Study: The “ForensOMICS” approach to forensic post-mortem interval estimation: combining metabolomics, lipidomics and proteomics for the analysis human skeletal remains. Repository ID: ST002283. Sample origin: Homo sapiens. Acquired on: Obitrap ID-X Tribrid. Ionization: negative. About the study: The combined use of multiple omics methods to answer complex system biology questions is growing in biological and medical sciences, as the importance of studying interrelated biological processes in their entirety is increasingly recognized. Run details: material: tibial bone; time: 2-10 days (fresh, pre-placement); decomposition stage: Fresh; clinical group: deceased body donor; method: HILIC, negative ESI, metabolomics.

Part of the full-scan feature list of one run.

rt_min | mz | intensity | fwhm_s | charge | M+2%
2.38 | 463.341 | 5.5e4 | 8 | 1 | -
2.38 | 457.315 | 5.3e4 | 5 | - | -
2.39 | 750.245 | 7.7e4 | 7 | 1 | -
2.39 | 391.250 | 4.4e4 | 6 | - | -
2.39 | 682.458 | 3.1e4 | 8 | - | -
2.39 | 886.219 | 3.1e4 | 9 | - | -
2.39 | 388.160 | 3.1e4 | 6 | - | -
2.40 | 530.300 | 1.4e5 | 6 | - | -
2.40 | 692.277 | 1.4e5 | 6 | 1 | -
2.40 | 682.258 | 1.1e5 | 6 | - | -
2.40 | 421.297 | 1.1e5 | 20 | 1 | -
2.40 | 760.264 | 1.0e5 | 5 | 1 | -
2.40 | 670.286 | 9.4e4 | 6 | 1 | -
2.40 | 691.395 | 8.5e4 | 6 | 1 | 36
2.40 | 598.287 | 7.4e4 | 6 | - | -
2.40 | 361.273 | 6.8e4 | 10 | - | -
2.40 | 738.272 | 6.8e4 | 6 | - | -
2.40 | 532.298 | 5.7e4 | 6 | - | -
2.40 | 658.136 | 5.5e4 | 5 | 1 | -
2.40 | 880.264 | 5.2e4 | 6 | - | -
2.40 | 1171.632 | 4.8e4 | 3 | - | -
2.40 | 455.336 | 4.8e4 | 6 | - | -
2.40 | 896.238 | 4.1e4 | 6 | - | -
2.40 | 394.331 | 3.9e4 | 5 | - | -
2.40 | 718.414 | 3.9e4 | 7 | 1 | -
2.40 | 766.219 | 3.4e4 | 9 | - | -
2.40 | 698.233 | 3.2e4 | 6 | - | -
2.41 | 812.277 | 9.8e4 | 6 | 1 | -
2.41 | 733.133 | 8.0e4 | 6 | 1 | 51
2.41 | 557.319 | 7.9e4 | 6 | 1 | -
2.41 | 1103.646 | 7.2e4 | 5 | 1 | -
2.41 | 657.135 | 7.2e4 | 6 | - | -
2.41 | 550.349 | 6.4e4 | 6 | 1 | -
2.41 | 818.232 | 5.5e4 | 7 | 1 | -
2.41 | 806.259 | 5.0e4 | 5 | 1 | -
2.41 | 734.262 | 3.5e4 | 8 | - | -
2.41 | 769.411 | 3.4e4 | 6 | - | -
2.41 | 834.206 | 2.9e4 | 6 | - | -
2.42 | 666.274 | 5.7e4 | 6 | - | -
2.42 | 535.384 | 4.9e4 | 17 | - | -
2.42 | 543.899 | 4.0e4 | 5 | - | -
2.42 | 536.792 | 3.9e4 | 6 | - | -
2.43 | 379.320 | 6.5e4 | 5 | - | -
2.43 | 828.251 | 6.4e4 | 7 | - | -
2.43 | 1129.660 | 4.7e4 | 3 | - | -
2.43 | 531.303 | 4.5e4 | 5 | - | -
2.43 | 683.261 | 4.3e4 | 5 | - | -
2.43 | 1061.674 | 1.4e5 | 5 | 1 | 22
2.43 | 696.474 | 1.0e5 | 7 | - | -
2.43 | 443.347 | 4.7e4 | 4 | - | -
2.43 | 520.264 | 4.4e4 | 6 | - | -
2.43 | 739.276 | 3.0e4 | 5 | - | -
2.44 | 650.305 | 8.0e4 | 6 | - | -
2.44 | 799.001 | 3.3e4 | 5 | - | -
2.45 | 419.255 | 1.2e5 | 6 | 1 | -
2.45 | 618.306 | 9.8e4 | 7 | 1 | -
2.45 | 770.305 | 8.8e4 | 7 | 1 | -
2.45 | 417.335 | 4.9e4 | 5 | 1 | -
2.45 | 1087.690 | 3.3e4 | 5 | 1 | -
2.45 | 764.288 | 3.1e4 | 5 | - | -
2.46 | 707.544 | 1.4e5 | 6 | 1 | 27
2.46 | 493.067 | 1.1e5 | 8 | - | -
2.46 | 506.323 | 7.0e4 | 7 | 1 | -
2.46 | 556.315 | 5.7e4 | 7 | - | -
2.46 | 494.068 | 5.7e4 | 9 | - | -
2.46 | 838.292 | 4.8e4 | 6 | - | -
2.46 | 916.630 | 4.3e4 | 5 | 1 | -
2.46 | 560.321 | 2.9e4 | 5 | - | -
2.47 | 602.368 | 1.4e5 | 5 | 1 | 15
2.47 | 371.219 | 1.2e5 | 5 | 1 | -
2.47 | 403.156 | 9.4e4 | 4 | 1 | -
2.47 | 607.471 | 7.7e4 | 4 | 1 | -
2.47 | 686.294 | 6.7e4 | 6 | - | -
2.47 | 471.330 | 6.1e4 | 6 | - | -
2.47 | 786.279 | 3.9e4 | 6 | - | -
2.47 | 677.551 | 3.7e4 | 6 | 1 | -
2.47 | 721.486 | 3.5e4 | 19 | - | -
2.47 | 614.266 | 3.4e4 | 7 | - | -
2.47 | 696.301 | 3.1e4 | 7 | - | -
2.47 | 776.261 | 3.1e4 | 7 | - | -
2.47 | 495.065 | 3.1e4 | 10 | - | -
2.47 | 439.304 | 3.0e4 | 5 | - | -
2.48 | 718.292 | 5.3e4 | 6 | 1 | -
2.48 | 708.274 | 4.4e4 | 6 | - | -
2.49 | 422.325 | 1.0e5 | 5 | 1 | -
2.49 | 497.346 | 9.0e4 | 8 | - | -
2.49 | 854.266 | 3.7e4 | 7 | - | -
2.49 | 585.489 | 3.1e4 | 5 | - | -
2.49 | 625.428 | 3.0e4 | 6 | - | -
2.49 | 825.571 | 2.9e4 | 10 | - | -
2.51 | 353.141 | 9.9e4 | 3 | 1 | -
2.51 | 697.486 | 8.3e4 | 6 | 1 | -
2.51 | 485.346 | 7.7e4 | 6 | 1 | -
2.51 | 546.279 | 6.9e4 | 7 | 1 | -
2.51 | 701.162 | 4.6e4 | 6 | 1 | 47
2.52 | 852.556 | 6.6e4 | 6 | - | -
2.52 | 674.606 | 6.2e4 | 3 | 1 | -
2.52 | 553.034 | 6.0e4 | 6 | 1 | -
2.53 | 600.374 | 6.1e4 | 15 | - | -
2.53 | 592.320 | 5.0e4 | 5 | - | -
2.53 | 465.168 | 3.3e4 | 9 | - | -
2.53 | 661.520 | 3.2e4 | 5 | - | -
2.54 | 569.333 | 1.1e5 | 12 | - | -
2.54 | 618.350 | 4.9e4 | 12 | 1 | -
2.54 | 835.590 | 4.6e4 | 8 | - | -
2.54 | 422.111 | 4.1e4 | 13 | - | -
2.54 | 651.445 | 4.1e4 | 8 | - | -
2.54 | 572.341 | 3.8e4 | 9 | 1 | -
2.55 | 433.362 | 7.0e4 | 5 | - | -
2.55 | 545.313 | 6.8e4 | 6 | - | -
2.55 | 468.334 | 6.0e4 | 6 | 2 | -
2.55 | 547.340 | 5.9e4 | 5 | - | -
2.55 | 805.620 | 5.7e4 | 12 | - | -
2.55 | 748.646 | 5.3e4 | 5 | 1 | -
2.55 | 773.484 | 5.1e4 | 9 | 1 | -
2.55 | 558.303 | 4.5e4 | 6 | - | -
2.55 | 404.289 | 4.3e4 | 9 | - | -
2.55 | 644.326 | 4.2e4 | 8 | 1 | -
2.55 | 661.398 | 4.1e4 | 6 | - | -
2.55 | 552.347 | 4.0e4 | 5 | - | -
2.55 | 684.422 | 3.7e4 | 14 | - | -
2.55 | 367.085 | 3.6e4 | 12 | - | -
2.55 | 893.632 | 3.2e4 | 10 | 1 | -
2.55 | 807.559 | 3.0e4 | 12 | - | -
2.56 | 650.606 | 1.3e5 | 4 | 1 | -
2.56 | 530.349 | 1.0e5 | 5 | 1 | -
2.56 | 511.362 | 9.5e4 | 6 | 1 | -
2.56 | 406.344 | 8.2e4 | 6 | 1 | 41
2.56 | 683.470 | 8.0e4 | 11 | 1 | -
2.56 | 484.360 | 7.3e4 | 6 | - | -
2.56 | 433.330 | 4.3e4 | 9 | 1 | -
2.56 | 556.350 | 3.9e4 | 7 | - | -
2.56 | 536.322 | 3.8e4 | 5 | - | -
2.56 | 581.452 | 3.7e4 | 4 | - | -
2.56 | 528.289 | 3.6e4 | 5 | - | -
2.56 | 439.281 | 3.5e4 | 8 | - | -
2.57 | 725.591 | 1.1e5 | 5 | 1 | 25
2.57 | 439.340 | 4.6e4 | 4 | - | -
2.57 | 397.087 | 4.1e4 | 8 | - | -
2.57 | 622.331 | 3.1e4 | 9 | - | -
2.58 | 683.544 | 5.8e4 | 6 | 1 | -
2.58 | 381.335 | 4.7e4 | 7 | - | -
2.58 | 892.627 | 3.4e4 | 4 | - | -
2.58 | 477.357 | 3.3e4 | 4 | - | -
2.58 | 488.321 | 3.3e4 | 17 | 1 | -
2.59 | 355.283 | 1.0e5 | 6 | - | -
2.59 | 742.472 | 6.9e4 | 6 | 1 | -
2.59 | 1115.033 | 6.0e4 | 5 | - | -
2.59 | 368.279 | 5.8e4 | 5 | 1 | -
2.59 | 588.263 | 4.0e4 | 5 | - | -
2.59 | 715.453 | 4.0e4 | 8 | 1 | -
2.59 | 692.536 | 3.3e4 | 6 | - | -
2.59 | 761.146 | 3.2e4 | 6 | - | -
2.60 | 677.460 | 3.4e4 | 6 | - | -
2.61 | 504.269 | 1.0e5 | 6 | 1 | -
2.61 | 578.379 | 6.2e4 | 4 | - | -
2.61 | 572.256 | 4.5e4 | 5 | - | -
2.61 | 445.301 | 4.1e4 | 7 | - | -
2.62 | 372.274 | 9.3e4 | 5 | 1 | -
2.62 | 699.459 | 3.7e4 | 4 | - | -
2.62 | 627.445 | 3.5e4 | 6 | - | -
2.63 | 594.336 | 1.2e5 | 5 | 1 | -
2.63 | 353.181 | 7.8e4 | 5 | - | -
2.63 | 662.323 | 5.5e4 | 5 | 1 | -
2.63 | 580.359 | 5.2e4 | 9 | 1 | -
2.63 | 466.292 | 4.4e4 | 4 | - | -
2.63 | 697.407 | 3.4e4 | 12 | 1 | -
2.63 | 648.392 | 3.4e4 | 5 | - | -
2.63 | 370.294 | 3.4e4 | 6 | - | -
2.63 | 531.328 | 3.3e4 | 8 | - | -
2.63 | 839.457 | 3.0e4 | 9 | 1 | -
2.63 | 549.046 | 2.9e4 | 11 | - | -
2.64 | 386.289 | 7.7e4 | 5 | - | -
2.64 | 466.327 | 4.1e4 | 5 | - | -
2.64 | 416.299 | 4.1e4 | 6 | - | -
2.64 | 756.326 | 3.8e4 | 7 | - | -
2.64 | 419.351 | 3.7e4 | 6 | - | -
2.65 | 688.339 | 6.3e4 | 7 | - | -
2.65 | 471.330 | 4.9e4 | 6 | - | -
2.65 | 530.283 | 3.8e4 | 7 | 1 | -
2.66 | 604.327 | 3.5e4 | 5 | - | -
2.67 | 657.456 | 3.6e4 | 7 | 1 | -
2.67 | 512.334 | 3.5e4 | 7 | 1 | -
2.68 | 438.297 | 1.1e5 | 5 | 1 | -
2.69 | 605.334 | 2.9e4 | 13 | - | -
2.70 | 641.461 | 1.3e5 | 5 | 1 | 11
2.70 | 731.154 | 5.8e4 | 5 | - | -
2.70 | 730.326 | 4.5e4 | 12 | 1 | 33
2.70 | 807.152 | 4.4e4 | 8 | - | -
2.70 | 1067.012 | 4.0e4 | 11 | 1 | -
2.70 | 538.349 | 3.8e4 | 9 | 1 | -
2.70 | 625.429 | 3.4e4 | 6 | - | -
2.70 | 651.445 | 2.9e4 | 11 | - | -
2.71 | 772.374 | 6.3e4 | 12 | 1 | 31
2.71 | 464.312 | 5.8e4 | 6 | 1 | -
2.71 | 732.155 | 4.7e4 | 5 | 1 | -
2.71 | 809.151 | 3.4e4 | 7 | - | -
2.72 | 667.476 | 8.8e4 | 6 | 1 | -
2.72 | 389.244 | 3.6e4 | 5 | - | -
2.72 | 399.273 | 3.5e4 | 6 | - | -
2.73 | 578.344 | 3.5e4 | 11 | - | -
2.74 | 808.152 | 4.1e4 | 6 | - | -
2.75 | 582.878 | 3.2e4 | 10 | - | -
2.78 | 403.321 | 9.5e4 | 5 | 1 | -
2.78 | 530.368 | 8.4e4 | 38 | 1 | -
2.78 | 626.318 | 5.3e4 | 6 | 1 | 49
2.78 | 988.984 | 4.8e4 | 4 | - | -
2.78 | 585.349 | 4.6e4 | 6 | - | -
2.78 | 370.158 | 3.4e4 | 32 | - | -
2.78 | 374.289 | 3.0e4 | 6 | - | -
2.79 | 694.305 | 5.0e4 | 7 | - | -
2.79 | 856.282 | 4.8e4 | 6 | - | -
2.79 | 402.284 | 4.8e4 | 7 | - | -
2.79 | 762.291 | 2.9e4 | 7 | - | -
2.79 | 467.335 | 2.9e4 | 6 | - | -
2.80 | 567.388 | 1.3e5 | 4 | - | -
2.80 | 600.374 | 9.5e4 | 12 | - | -
2.80 | 475.341 | 8.8e4 | 5 | 1 | 28
2.80 | 707.470 | 8.6e4 | 13 | - | -
2.80 | 698.317 | 7.6e4 | 7 | 1 | -
2.80 | 908.294 | 6.8e4 | 5 | - | -
2.80 | 561.377 | 6.8e4 | 7 | 1 | -
2.80 | 663.536 | 6.0e4 | 4 | - | -
2.80 | 766.304 | 6.0e4 | 5 | 1 | -
2.80 | 521.080 | 5.7e4 | 5 | 1 | -
2.80 | 599.377 | 5.3e4 | 7 | - | -
2.80 | 583.212 | 5.0e4 | 12 | - | -
2.80 | 914.251 | 4.9e4 | 5 | 1 | -
2.80 | 705.456 | 4.9e4 | 11 | 1 | -
2.80 | 875.526 | 4.7e4 | 5 | - | -
2.80 | 625.259 | 4.3e4 | 13 | - | -
2.80 | 859.532 | 4.1e4 | 4 | - | -
2.80 | 666.464 | 4.0e4 | 8 | - | -
2.80 | 797.575 | 3.9e4 | 6 | - | -
2.80 | 644.379 | 3.9e4 | 14 | - | -
2.80 | 473.304 | 3.8e4 | 8 | - | -
2.80 | 777.622 | 3.6e4 | 4 | 1 | -
2.80 | 873.511 | 3.5e4 | 7 | 1 | -
2.80 | 643.374 | 3.3e4 | 12 | - | -
2.80 | 718.363 | 3.3e4 | 11 | - | -
2.80 | 779.280 | 3.2e4 | 7 | - | -
2.80 | 612.388 | 3.0e4 | 10 | - | -
2.80 | 1113.015 | 2.9e4 | 5 | - | -
2.81 | 652.321 | 1.3e5 | 5 | 1 | -
2.81 | 558.331 | 1.1e5 | 6 | 1 | 36
2.81 | 587.505 | 1.1e5 | 5 | 1 | -
2.81 | 494.358 | 1.0e5 | 13 | - | -
2.81 | 639.445 | 9.4e4 | 8 | 1 | -
2.81 | 772.483 | 9.2e4 | 12 | - | -
2.81 | 511.471 | 8.7e4 | 5 | 1 | -
2.81 | 693.491 | 8.3e4 | 7 | 1 | -
2.81 | 788.295 | 7.2e4 | 7 | 1 | -
2.81 | 710.489 | 6.5e4 | 22 | - | -
2.81 | 463.377 | 6.3e4 | 6 | 1 | -
2.81 | 993.590 | 5.8e4 | 4 | 1 | -
2.81 | 701.591 | 5.6e4 | 4 | 1 | -
2.81 | 564.546 | 4.8e4 | 3 | - | -
2.81 | 452.310 | 4.6e4 | 13 | - | -
2.81 | 691.476 | 4.5e4 | 11 | 1 | -
2.81 | 823.590 | 4.4e4 | 11 | 1 | -
2.81 | 572.211 | 4.0e4 | 4 | - | -
2.81 | 495.313 | 3.7e4 | 7 | - | -
2.81 | 447.134 | 3.4e4 | 12 | - | -
2.81 | 825.437 | 3.0e4 | 8 | - | -
2.81 | 741.474 | 2.9e4 | 12 | - | -
2.81 | 794.251 | 2.9e4 | 5 | - | -
2.82 | 720.307 | 9.6e4 | 6 | 1 | -
2.82 | 440.282 | 7.3e4 | 6 | - | -
2.82 | 846.263 | 5.6e4 | 7 | - | -
2.82 | 1159.707 | 4.4e4 | 5 | 1 | -
2.82 | 689.312 | 4.3e4 | 5 | - | -
2.82 | 409.330 | 4.0e4 | 4 | - | -
2.82 | 441.279 | 3.9e4 | 9 | - | -
2.83 | 710.290 | 1.2e5 | 7 | 1 | -
2.83 | 564.264 | 1.1e5 | 5 | 1 | -
2.83 | 840.308 | 1.1e5 | 7 | 1 | -
2.83 | 659.471 | 9.9e4 | 6 | 1 | -
2.83 | 665.461 | 8.8e4 | 7 | - | -
2.83 | 778.276 | 7.1e4 | 7 | - | -
2.83 | 353.162 | 6.2e4 | 5 | - | -
2.83 | 374.130 | 5.2e4 | 5 | - | -
2.83 | 471.378 | 5.1e4 | 5 | - | -
2.83 | 834.291 | 4.5e4 | 5 | - | -
2.83 | 423.143 | 3.7e4 | 6 | - | -
2.83 | 1053.700 | 3.5e4 | 9 | - | -
2.84 | 422.111 | 7.2e4 | 10 | - | -
2.84 | 827.585 | 6.5e4 | 8 | 1 | -
2.84 | 1111.002 | 6.3e4 | 5 | - | -
2.84 | 584.390 | 6.1e4 | 6 | - | -
2.84 | 601.393 | 6.0e4 | 8 | - | -
2.84 | 686.427 | 4.9e4 | 12 | 1 | -
2.84 | 366.086 | 4.1e4 | 20 | - | -
2.84 | 613.392 | 3.8e4 | 9 | 1 | -
2.84 | 373.043 | 3.6e4 | 11 | - | -
2.84 | 865.599 | 3.2e4 | 11 | - | -
2.85 | 691.534 | 1.5e5 | 9 | 1 | -
2.85 | 537.486 | 1.1e5 | 3 | - | -
2.85 | 527.287 | 9.4e4 | 10 | - | -
2.85 | 763.572 | 9.1e4 | 12 | - | -
2.85 | 483.326 | 8.9e4 | 9 | - | -
2.85 | 397.087 | 8.9e4 | 8 | - | -
2.85 | 1003.668 | 8.4e4 | 5 | 1 | -
2.85 | 450.296 | 7.4e4 | 8 | - | -
2.85 | 572.341 | 6.1e4 | 11 | - | -
2.85 | 642.376 | 6.0e4 | 14 | - | -
2.85 | 540.365 | 5.4e4 | 7 | - | -
2.85 | 438.287 | 5.4e4 | 11 | - | -
2.85 | 477.323 | 5.4e4 | 6 | - | -
2.85 | 806.623 | 5.0e4 | 11 | - | -
2.85 | 675.460 | 4.6e4 | 8 | - | -
2.85 | 657.455 | 4.3e4 | 5 | - | -
2.85 | 821.574 | 4.1e4 | 11 | - | -
2.85 | 833.574 | 3.9e4 | 12 | - | -
2.85 | 681.453 | 3.8e4 | 10 | 1 | -
2.85 | 1037.708 | 3.8e4 | 9 | - | -
2.85 | 600.257 | 3.7e4 | 5 | - | -
2.85 | 519.388 | 3.7e4 | 11 | - | -
2.85 | 879.578 | 3.7e4 | 5 | - | -
2.85 | 775.180 | 3.6e4 | 5 | - | -
2.85 | 751.495 | 3.4e4 | 9 | - | -
2.85 | 591.388 | 3.2e4 | 5 | - | -
2.85 | 774.484 | 3.2e4 | 12 | - | -
2.85 | 409.289 | 2.9e4 | 8 | - | -
2.85 | 501.145 | 2.9e4 | 11 | - | -
2.86 | 616.282 | 1.1e5 | 6 | - | -
2.86 | 439.282 | 1.0e5 | 8 | - | -
2.86 | 482.331 | 6.6e4 | 9 | - | -
2.86 | 469.127 | 6.3e4 | 13 | - | -
2.86 | 752.256 | 5.4e4 | 6 | - | -
2.86 | 676.462 | 4.9e4 | 8 | - | -
2.86 | 586.356 | 4.5e4 | 10 | - | -
2.86 | 852.591 | 4.3e4 | 8 | - | -
2.86 | 661.399 | 4.2e4 | 9 | - | -
2.86 | 743.491 | 3.8e4 | 11 | - | -
2.86 | 477.155 | 3.5e4 | 14 | - | -
2.86 | 491.316 | 3.2e4 | 12 | - | -
2.86 | 1103.014 | 2.8e4 | 5 | - | -
2.86 | 405.302 | 1.3e5 | 11 | 1 | -
2.86 | 809.575 | 1.3e5 | 8 | 1 | -
2.86 | 627.408 | 1.1e5 | 8 | - | -
2.86 | 853.600 | 9.5e4 | 7 | 1 | -
2.86 | 591.460 | 8.3e4 | 6 | - | -
2.86 | 580.528 | 8.1e4 | 4 | - | -
2.86 | 684.269 | 7.6e4 | 6 | 1 | -
2.86 | 512.176 | 6.2e4 | 13 | - | -
2.86 | 825.570 | 6.0e4 | 7 | 1 | -
2.86 | 708.472 | 5.4e4 | 9 | - | -
2.86 | 722.448 | 4.4e4 | 6 | - | -
2.86 | 697.446 | 4.1e4 | 8 | - | -
2.86 | 396.257 | 4.0e4 | 11 | - | -
2.86 | 578.274 | 4.0e4 | 4 | - | -
2.86 | 586.324 | 4.0e4 | 8 | - | -
2.86 | 400.145 | 3.9e4 | 5 | - | -
2.86 | 1052.687 | 3.5e4 | 5 | - | -
2.86 | 462.878 | 3.4e4 | 24 | - | -
2.86 | 479.335 | 3.3e4 | 12 | - | -
2.86 | 705.490 | 3.0e4 | 10 | - | -
2.86 | 673.445 | 2.9e4 | 8 | - | -
2.86 | 721.449 | 2.9e4 | 5 | - | -
2.87 | 411.268 | 4.6e4 | 10 | - | -
2.88 | 701.477 | 1.3e5 | 8 | - | -
2.88 | 368.245 | 1.3e5 | 9 | - | -
2.88 | 506.323 | 8.1e4 | 6 | 1 | -
2.88 | 698.448 | 4.7e4 | 6 | - | -
2.88 | 851.584 | 4.7e4 | 11 | - | -
2.88 | 377.299 | 4.5e4 | 12 | - | -
2.88 | 453.319 | 3.5e4 | 5 | - | -
2.88 | 546.310 | 3.2e4 | 9 | - | -
2.89 | 835.590 | 1.3e5 | 8 | 1 | -
2.89 | 451.308 | 1.2e5 | 13 | - | -
2.89 | 545.313 | 1.2e5 | 9 | - | -
2.89 | 923.501 | 1.2e5 | 7 | 1 | -
2.89 | 702.478 | 1.1e5 | 7 | 1 | -
2.89 | 590.279 | 1.1e5 | 5 | - | -
2.89 | 685.559 | 9.4e4 | 6 | 1 | -
2.89 | 379.177 | 9.2e4 | 5 | 1 | -
2.89 | 805.620 | 8.8e4 | 10 | - | -
2.89 | 683.420 | 8.5e4 | 12 | 1 | -
2.89 | 537.320 | 8.4e4 | 9 | 1 | -
2.89 | 683.470 | 8.2e4 | 10 | 1 | -
2.89 | 449.159 | 7.6e4 | 4 | 1 | -
2.89 | 580.383 | 7.4e4 | 5 | - | -
2.89 | 468.894 | 7.4e4 | 27 | - | -
2.89 | 699.463 | 7.2e4 | 10 | 1 | -
2.89 | 404.289 | 7.1e4 | 9 | - | -
2.89 | 717.468 | 7.0e4 | 7 | - | -
2.89 | 726.480 | 7.0e4 | 11 | - | -
2.89 | 361.269 | 6.9e4 | 4 | - | -
2.89 | 1104.968 | 6.6e4 | 5 | - | -
2.89 | 688.389 | 6.6e4 | 12 | 1 | -
2.89 | 723.465 | 6.4e4 | 9 | - | -
2.89 | 718.472 | 6.4e4 | 7 | 1 | -
2.89 | 724.464 | 6.3e4 | 8 | - | -
2.89 | 773.485 | 6.1e4 | 12 | - | -
2.89 | 484.328 | 4.5e4 | 11 | - | -
2.89 | 547.178 | 4.3e4 | 4 | - | -
2.89 | 528.290 | 4.3e4 | 8 | - | -
2.89 | 585.484 | 4.0e4 | 4 | - | -
2.89 | 780.562 | 4.0e4 | 8 | - | -
2.89 | 847.590 | 3.9e4 | 9 | - | -
